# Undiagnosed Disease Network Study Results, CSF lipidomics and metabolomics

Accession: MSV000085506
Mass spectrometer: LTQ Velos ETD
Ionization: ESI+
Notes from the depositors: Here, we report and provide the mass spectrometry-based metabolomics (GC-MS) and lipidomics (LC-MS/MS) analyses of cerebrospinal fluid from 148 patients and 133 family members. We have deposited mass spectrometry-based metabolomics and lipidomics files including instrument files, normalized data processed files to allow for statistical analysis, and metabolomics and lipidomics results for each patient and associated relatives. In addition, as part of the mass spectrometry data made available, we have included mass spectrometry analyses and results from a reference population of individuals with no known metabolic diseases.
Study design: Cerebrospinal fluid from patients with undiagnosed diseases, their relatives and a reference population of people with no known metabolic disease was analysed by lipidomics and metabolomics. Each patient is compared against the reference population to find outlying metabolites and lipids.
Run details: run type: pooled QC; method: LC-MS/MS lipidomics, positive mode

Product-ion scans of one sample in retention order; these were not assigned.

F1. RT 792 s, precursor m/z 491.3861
+ (0-5%): [361.3349	406.3146	462.7475]
++ (5-20%): [403.3496	433.2469	482.7830	455.3916	133.1125	341.4127	447.2902	483.5287	456.3136	385.3258	407.2120	432.2562	417.1346]
+++ (20-50%): [270.2499	474.3045	431.2193	239.2551]
++++ (50-100%): [491.3860	473.3562]

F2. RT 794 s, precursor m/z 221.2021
++ (5-20%): [193.2423	179.0664	177.2014	204.1519	147.1548	165.1104	111.1261	125.1048	113.0688	133.1443	123.1173]
+++ (20-50%): [175.1579	161.1110	163.1516]
++++ (50-100%): [203.1254]

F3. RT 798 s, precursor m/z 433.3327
+ (0-5%): [416.2108	83.0779	320.9749	167.1065]
++ (5-20%): [99.0855	149.0205	415.2678]
+++ (20-50%): [85.0681	293.1312	307.1612]
++++ (50-100%): [289.0887	275.1469	141.1020	127.1150]

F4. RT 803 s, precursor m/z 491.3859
++ (5-20%): [482.7046	239.1694	403.2122	483.4680	446.4970	432.3184	455.4162	456.2915	391.2512	371.0126	472.4088	406.1857	407.0296	341.2140	417.2417	448.0348	459.2345]
+++ (20-50%): [270.3225	431.2418	474.2606	433.2055]
++++ (50-100%): [473.3347]

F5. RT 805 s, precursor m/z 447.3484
+ (0-5%): [181.1417	149.0348	167.0416	180.1530	100.0798	287.2391	413.2386	150.0400]
++ (5-20%): [99.0845	430.5241	148.1075	431.2650	86.1134	386.7434]
+++ (20-50%): [290.2174	142.1164	289.1851	307.1198	85.0977]
++++ (50-100%): [147.1123	141.1070	308.1538]

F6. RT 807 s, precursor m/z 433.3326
+ (0-5%): [415.2496	416.2891	287.8497	320.9527	322.9485]
++ (5-20%): [99.0661	149.0143]
+++ (20-50%): [85.1111	307.1348	293.1407]
++++ (50-100%): [289.1215	275.0669	141.1259	127.0720]

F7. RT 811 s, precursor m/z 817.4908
+ (0-5%): [799.5604	547.2768	264.9538]
++ (5-20%): [575.4880]
+++ (20-50%): [535.4946	557.4850]
++++ (50-100%): [283.0003]

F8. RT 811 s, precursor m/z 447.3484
+ (0-5%): [150.0275	245.9000	310.8307	171.1528	274.2105	202.9854	341.8768	211.9532]
++ (5-20%): [148.1278	149.0240]
++++ (50-100%): [147.1244]

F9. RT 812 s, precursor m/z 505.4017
++ (5-20%): [431.3280	446.2404	473.4702	459.2414	417.4724	469.4520	421.0040	448.7472	420.0500	470.2819	385.2634	429.4092	462.1742	365.3873]
+++ (20-50%): [497.5470	461.1006	447.2333	449.3978]
++++ (50-100%): [487.4037	496.8814	488.4198	445.2654]

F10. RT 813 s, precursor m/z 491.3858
++ (5-20%): [403.3417	455.3534	447.4506	391.3105	341.2253	449.3265	239.2235	432.1762	429.3323	483.3874	446.5311	417.2242	459.4960	415.2318	123.1200	361.1827]
+++ (20-50%): [474.3875	270.2456	431.1843	482.7413	433.1951]
++++ (50-100%): [473.2681]

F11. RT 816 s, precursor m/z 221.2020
+ (0-5%): [162.1004]
++ (5-20%): [179.2231	175.1445	165.1793	163.2136	111.1331	193.1713	204.1349	125.1065	177.2091	135.0544	137.1286	139.1407	164.1973]
+++ (20-50%): [161.2034]
++++ (50-100%): [203.1139]

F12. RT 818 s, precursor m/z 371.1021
+ (0-5%): [149.0457	268.9805	339.0404]
++ (5-20%): [281.0524	299.0639]
+++ (20-50%): [267.0003]
++++ (50-100%): [285.0111	355.0716]

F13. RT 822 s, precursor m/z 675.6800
+ (0-5%): [111.1171	156.1387	199.8490	456.8737	665.7397	195.0580	97.0656	192.0553	384.1316	223.8192]
++ (5-20%): [303.3051	185.0774	149.1341	109.1011	97.1011]
+++ (20-50%): [321.3167	184.0742]
++++ (50-100%): [338.3432]

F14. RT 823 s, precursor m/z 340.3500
+ (0-5%): [303.3645	269.2939	255.3228	213.2312	199.2323	256.2847	171.2054	164.1802	125.1622	178.1607	123.1564	185.1931	184.1695	157.1987]
+++ (20-50%): [304.3539]
++++ (50-100%): [323.3638	322.3768	305.3481]

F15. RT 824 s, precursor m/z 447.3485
+ (0-5%): [149.0667	167.0071	431.2649	150.1232	168.0698	413.1653]
++ (5-20%): [86.0784	100.0914	83.1089]
+++ (20-50%): [142.1206	85.1179	307.2223	99.1131]
++++ (50-100%): [141.1187	290.1450	308.1807	289.1595]

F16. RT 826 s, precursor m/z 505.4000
+ (0-5%): [360.6692	419.4056	395.1832	365.2332	378.1279	405.1862	431.3885]
++ (5-20%): [496.9011	447.2631	377.3792	497.5403	393.1960	445.1802	448.3706	469.5302	461.1731	420.7703	361.4288	473.3894]
+++ (20-50%): [487.4088	488.3726]
++++ (50-100%): [449.1971]

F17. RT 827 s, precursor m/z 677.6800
+ (0-5%): [322.3266	321.3127]
++++ (50-100%): [339.3874	340.3542]

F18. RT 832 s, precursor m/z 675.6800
++ (5-20%): [545.2723	266.9070	364.3746	484.1749	255.1735	128.0684	145.9103]
+++ (20-50%): [185.0779	338.3444]
++++ (50-100%): [184.0740]

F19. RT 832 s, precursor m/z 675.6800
+ (0-5%): [321.3418	657.3240	339.1021	184.1417]
++++ (50-100%): [338.3641]

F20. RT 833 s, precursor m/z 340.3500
+ (0-5%): [270.3022	255.2672	303.3578	284.3569	269.3281]
+++ (20-50%): [305.3651	322.3577]
++++ (50-100%): [323.3809]

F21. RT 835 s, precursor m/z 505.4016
++ (5-20%): [463.0627	393.2350	469.4296	423.2009	447.3947	473.2766	400.3877	156.1729	391.2603	441.5289	471.2664	345.9690	430.2098	489.8349	375.1591	181.0656	420.0966]
+++ (20-50%): [445.3200]
++++ (50-100%): [497.0058	488.2600	487.3379	449.2287]

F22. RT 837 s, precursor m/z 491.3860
++ (5-20%): [455.3605	361.4206	483.4832	371.1606	472.4251	385.3671	429.3405	417.2955	407.0467	446.3516	447.2824	432.1892	456.3217	435.2490	319.2621	401.2825]
+++ (20-50%): [431.1446	474.2883	482.8636	403.3007	433.2217]
++++ (50-100%): [473.3951]

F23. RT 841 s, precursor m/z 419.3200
+ (0-5%): [289.1492	261.1017	71.0717	359.2872	402.2768	141.1097]
++ (5-20%): [293.1284	85.0878	401.1721]
+++ (20-50%): [127.1163	149.0034]
++++ (50-100%): [275.1264]

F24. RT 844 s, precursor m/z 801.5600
+ (0-5%): [560.0718	782.5247]
++ (5-20%): [783.7573	728.3970	203.1008]
+++ (20-50%): [784.5424]
++++ (50-100%): [219.1476]

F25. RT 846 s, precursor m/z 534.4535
++ (5-20%): [491.3405	447.3409	361.2533	449.1035	446.2663	471.1891	450.0587	498.3550	487.4265	255.2769	504.5066	477.2994	476.1511	312.3281	489.1028	362.1578]
+++ (20-50%): [474.2001	475.1149	452.4481	499.2930]
++++ (50-100%): [517.3812	516.3835]

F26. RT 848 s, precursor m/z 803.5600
+ (0-5%): [204.1770	561.1896	562.1841	729.0221	618.3527]
++ (5-20%): [221.1412	730.4900	729.8151	784.5782	203.1865]
+++ (20-50%): [785.7279]
++++ (50-100%): [219.1858	786.5461	220.1374]

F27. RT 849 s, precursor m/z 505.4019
++ (5-20%): [470.2692	229.7438	432.2407	301.1992	443.5225	460.4968	359.1440	296.9355	408.2712	287.8345	239.1957]
+++ (20-50%): [447.3113	445.2231	407.3051	462.3059	431.2964	446.2649	417.1338	469.0973]
++++ (50-100%): [487.5148	497.1370	488.4594]

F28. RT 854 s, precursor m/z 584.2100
+ (0-5%): [312.1002]
++ (5-20%): [313.0968	311.0992]
+++ (20-50%): [238.0812]
++++ (50-100%): [237.0805	239.0771]

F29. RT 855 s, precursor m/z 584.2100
+ (0-5%): [373.0749]
++ (5-20%): [237.0946	534.3416	239.0580	238.0768]
++++ (50-100%): [535.1766]

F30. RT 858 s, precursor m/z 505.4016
++ (5-20%): [461.2196	358.7970	331.1059	365.3045	431.4939	329.2932	462.0836	283.1325	233.0760	417.1975	415.1908	219.0948	391.3417]
+++ (20-50%): [488.3234	447.2562	444.4507	407.3451	269.1624	445.4783	499.1114]
++++ (50-100%): [497.0453	487.3327]

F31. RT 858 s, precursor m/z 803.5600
+ (0-5%): [784.4568	729.4030	562.2935	357.2598]
++ (5-20%): [221.1638	730.4503	203.1233	204.1670]
+++ (20-50%): [785.5797]
++++ (50-100%): [786.5017	219.1306	220.1335]

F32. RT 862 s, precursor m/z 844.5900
++ (5-20%): [694.3207]
+++ (20-50%): [800.2876	827.3630	783.1943	784.4523	788.3856	785.3956	808.4408	819.4384	806.1987	469.3847	756.0965	787.1947	836.0256	786.3451	695.2928	760.2782	728.1857	798.9592	828.8265]
++++ (50-100%): [826.5634	759.2626]

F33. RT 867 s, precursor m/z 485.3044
+++ (20-50%): [326.1956]
++++ (50-100%): [353.1941	256.2640	325.1661	253.1425	269.1349]

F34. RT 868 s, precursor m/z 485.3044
++ (5-20%): [253.1903	355.2221	267.1302	476.9204	325.1406	311.1613	411.1259	449.0412	367.2487	440.8643	429.2852	457.0549	439.2695]
+++ (20-50%): [427.2025	468.4019	353.1347	466.4412	397.2216	313.2066	359.2150]
++++ (50-100%): [467.3170	425.2067]

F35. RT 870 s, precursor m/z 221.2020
+ (0-5%): [185.1354	177.2177	162.0594	149.1714]
++ (5-20%): [161.2029	204.1422	163.1821	179.1163	133.1651	109.1400	121.0622]
+++ (20-50%): [175.1819	193.2069]
++++ (50-100%): [203.2326]

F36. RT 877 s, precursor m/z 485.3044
+++ (20-50%): [201.8628	451.2560	105.8636	314.6674	249.0053	122.1203]
++++ (50-100%): [344.1926	181.0845	223.0956	329.1723	325.1584	229.0717	348.7761	132.1038]

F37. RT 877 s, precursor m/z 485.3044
++ (5-20%): [466.1812	359.3317	455.3013	449.3545	439.4224	403.2173	476.7443	297.1998	295.1541	327.2756	256.3018	426.4770	253.1763	440.3827	137.1434	353.1917]
+++ (20-50%): [397.2768	468.4296	427.2598	355.2016]
++++ (50-100%): [467.3769	425.0858]

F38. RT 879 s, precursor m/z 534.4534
++ (5-20%): [450.1369	476.4325	254.9423	491.0452	498.8160	477.2059	385.0916	471.0846	502.5206	181.0856	405.3496	311.0895	365.1396	309.3061	513.7899]
+++ (20-50%): [499.5403	447.2885	475.4387	474.3639	449.1597]
++++ (50-100%): [516.3653	517.2965]

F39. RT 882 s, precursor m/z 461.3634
+ (0-5%): [401.0778	452.8997	97.1144	255.1957	329.1364	403.2599	387.0939	113.1209	426.3030]
++ (5-20%): [83.1017	443.2090	166.9931	149.0886	444.2061]
++++ (50-100%): [307.1600	141.0661	321.2014	289.0653	303.1181	155.1210	99.1208	85.0925]

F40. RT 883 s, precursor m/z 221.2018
+ (0-5%): [121.1130	185.1367	113.1285]
++ (5-20%): [163.1269	165.1521	204.0480	179.1627	175.1415	193.1942	109.1363	177.1674	125.0853]
++++ (50-100%): [203.1253]

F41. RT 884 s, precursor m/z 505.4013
+ (0-5%): [463.6510	341.2968	365.2159	467.1846	452.3497]
++ (5-20%): [429.3390	306.8455	351.2140	420.9689	331.0964	457.2568	431.3445	460.8372	374.1221	297.1513	281.3059	445.4035	447.1673]
+++ (20-50%): [487.4968	497.1516	488.4087]
++++ (50-100%): [505.3941]

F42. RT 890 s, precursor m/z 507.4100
++ (5-20%): [490.3381	498.7787	449.2704	357.1557	419.2590	463.3023	477.4046	387.2306	461.3435	433.4267	471.3244	225.1053	270.9308	411.3097	253.0974	395.2949	377.3536	335.2902]
+++ (20-50%): [448.3579	462.4616]
++++ (50-100%): [489.3710	447.1689]

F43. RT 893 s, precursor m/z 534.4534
++ (5-20%): [447.3327	449.2491	477.1548	461.3438	502.7540	475.2327	491.2431	361.2835	488.4063	435.2033	429.2393	343.3072	271.1823	446.2865	404.3448	393.3048]
+++ (20-50%): [476.3470	525.6031	499.4042]
++++ (50-100%): [517.2530	516.3919	474.3196]

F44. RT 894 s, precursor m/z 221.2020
+ (0-5%): [175.1099	161.1505	163.1518	151.0599	193.2274	179.1959	204.2287	149.1560	133.1252	177.1764	180.0525	164.2101	121.1479]
++ (5-20%): [203.0697]
++++ (50-100%): [221.2032]

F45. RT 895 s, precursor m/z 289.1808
++ (5-20%): [243.2478	272.1705	107.1059	123.1457	114.0702	233.2893	205.2120	129.0639	203.9514	257.2594	161.1463	254.1479	255.3127	201.2413	203.1248	139.0072	173.2204	187.0424]
+++ (20-50%): [231.1451	228.9846	106.1381]
++++ (50-100%): [271.1363]

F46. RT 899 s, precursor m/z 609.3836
++ (5-20%): [535.3958	573.2688	527.2917	363.2124	565.3801	552.5047	337.2155	524.2083	392.7199	469.5553	479.1021	309.0925]
+++ (20-50%): [551.4553	592.3963	419.1178	521.1255	553.4036	550.7672]
++++ (50-100%): [591.4624	549.3555	475.1753	590.8243]

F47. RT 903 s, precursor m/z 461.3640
+ (0-5%): [97.1143	401.2431	442.6995]
++ (5-20%): [83.0984	149.0074	167.0894	443.4510]
++++ (50-100%): [141.1220	289.1592	303.0810	307.1516	155.1160	321.1641	99.0636	85.0793]

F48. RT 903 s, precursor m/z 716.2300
+ (0-5%): [415.0417	297.0851	311.0990]
++ (5-20%): [281.0522	285.0108	299.0624	223.0648	371.1031	149.0453	267.0004	225.0442	221.0855]
+++ (20-50%): [237.0804	341.0191	359.0299	429.0900]
++++ (50-100%): [355.0713]

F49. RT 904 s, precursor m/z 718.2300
++ (5-20%): [342.0192	281.0524	430.0938	371.1061	429.0905	299.0614	373.1029	238.0817	285.0108	360.0312	372.1078	283.0510]
+++ (20-50%): [356.0723	431.0882	343.0169	341.0181	359.0305	361.0279	239.0767]
++++ (50-100%): [357.0692	355.0712	237.0802]

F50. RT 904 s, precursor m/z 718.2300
+ (0-5%): [297.0797	521.2056	355.0612	356.1276	299.0999	372.0959	283.0656	700.4703	223.1020]
++ (5-20%): [429.0505	430.1130	667.9715	445.0875	653.1558	371.1261	373.1213	446.1898	357.1223]
+++ (20-50%): [683.1571	431.1735	447.1782]
++++ (50-100%): [669.1382]

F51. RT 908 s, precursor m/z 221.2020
+ (0-5%): [113.0799	119.1359	135.1616	164.2089]
++ (5-20%): [161.1756	193.2029	204.1509	177.1183	162.1244	149.0722	179.2268	165.1377	163.1859	133.0908]
+++ (20-50%): [175.1776]
++++ (50-100%): [203.1479]

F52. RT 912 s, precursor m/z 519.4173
++ (5-20%): [460.4409	483.3725	443.4504	327.2658	513.6904	435.2049	489.3341	313.2497	510.9399	475.1449	387.2966	431.2843	487.5225	403.4825	401.2215	389.3007	255.1154	218.7646]
+++ (20-50%): [459.1603	502.4348	461.3304]
++++ (50-100%): [501.3772]

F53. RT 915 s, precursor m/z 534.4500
++ (5-20%): [477.2357	491.0849	461.3653	447.5117	450.1307	459.2178	525.3399	404.4059	357.1370	456.9909	526.2203	471.7397	299.1211	435.3334	251.1986]
+++ (20-50%): [499.2957	474.1075	475.2684	476.3112	449.0773]
++++ (50-100%): [517.3166	516.3630]

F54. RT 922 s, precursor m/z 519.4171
++ (5-20%): [433.8771	502.2050	357.1470	460.2963	513.5977	387.2959	255.0214	435.0234	431.2408	445.2858	239.2039	483.4744	401.1797	403.1994	297.1232	425.3037	351.1642	441.3096]
+++ (20-50%): [461.2408	459.2404	443.3271]
++++ (50-100%): [501.4036]

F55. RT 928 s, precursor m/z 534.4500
+ (0-5%): [421.2442	525.5466	498.3568	157.1717	343.3178	508.0070]
++ (5-20%): [447.3726	474.4460	461.4377	476.2901	499.2552	477.0791	475.3569	385.0434	457.2603	449.2124	446.1748	452.3477	404.2256]
+++ (20-50%): [517.3464]
++++ (50-100%): [534.4443	516.5267]

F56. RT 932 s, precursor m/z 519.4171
++ (5-20%): [387.3132	513.7428	255.3049	433.9824	487.4137	483.3732	333.1112	443.3170	291.1795	462.1040	389.1633	511.2685	270.1806	385.4105	369.1210	435.0215	475.2577	448.4344]
+++ (20-50%): [461.0773	459.2854	502.4044]
++++ (50-100%): [501.3654]

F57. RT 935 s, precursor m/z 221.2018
++ (5-20%): [163.1365	193.2034	165.1791	147.1627	204.2627	151.1212	136.0825	109.0579	137.1754	133.0669	159.0589]
+++ (20-50%): [161.2065	175.1880	179.1757]
++++ (50-100%): [203.1509]

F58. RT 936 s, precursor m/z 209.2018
+ (0-5%): [138.1640	123.0997	59.0413	111.1324]
++ (5-20%): [153.1631	151.1432	124.1199	113.1045	181.1928	121.1008	135.1299]
+++ (20-50%): [149.0497	167.2001	152.0941]
++++ (50-100%): [191.1130]

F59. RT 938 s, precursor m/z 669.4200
++ (5-20%): [539.4786	652.1932	613.3105	291.2826	606.8068	608.5344	469.2028	581.3185	367.4309	467.2601	295.1118	595.2133	584.0209	439.1913	365.2717	400.9877	551.4528	423.2627	553.9932]
+++ (20-50%): [651.2488	609.3597]
++++ (50-100%): [611.3032]

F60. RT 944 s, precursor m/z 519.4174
++ (5-20%): [485.5773	327.2664	445.2935	475.3221	431.1277	387.1878	487.4884	195.0133	483.2558	379.3993	511.0181	329.0379	471.3371	492.2977	484.1886	437.1675	218.2269	405.1126]
+++ (20-50%): [461.2424	459.1720	502.5076]
++++ (50-100%): [501.3041]

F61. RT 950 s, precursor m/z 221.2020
+ (0-5%): [162.1119	159.0582	123.1057]
++ (5-20%): [161.0817	175.1426	193.2464	136.0700	165.1570	204.0929	137.1357	125.0251	133.1154	147.1409	177.2184	99.1197]
+++ (20-50%): [179.2217]
++++ (50-100%): [203.2079]

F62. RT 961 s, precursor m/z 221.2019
++ (5-20%): [204.2265	161.1430	193.2235	179.0906	113.1042	133.0242	147.1076	165.1254	177.1853	161.9836	179.9628	137.1223	151.0709	135.1335]
+++ (20-50%): [163.1157]
++++ (50-100%): [203.2245]

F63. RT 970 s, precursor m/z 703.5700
++ (5-20%): [685.5750	186.0219	684.6937]
+++ (20-50%): [185.0234]
++++ (50-100%): [184.0362]
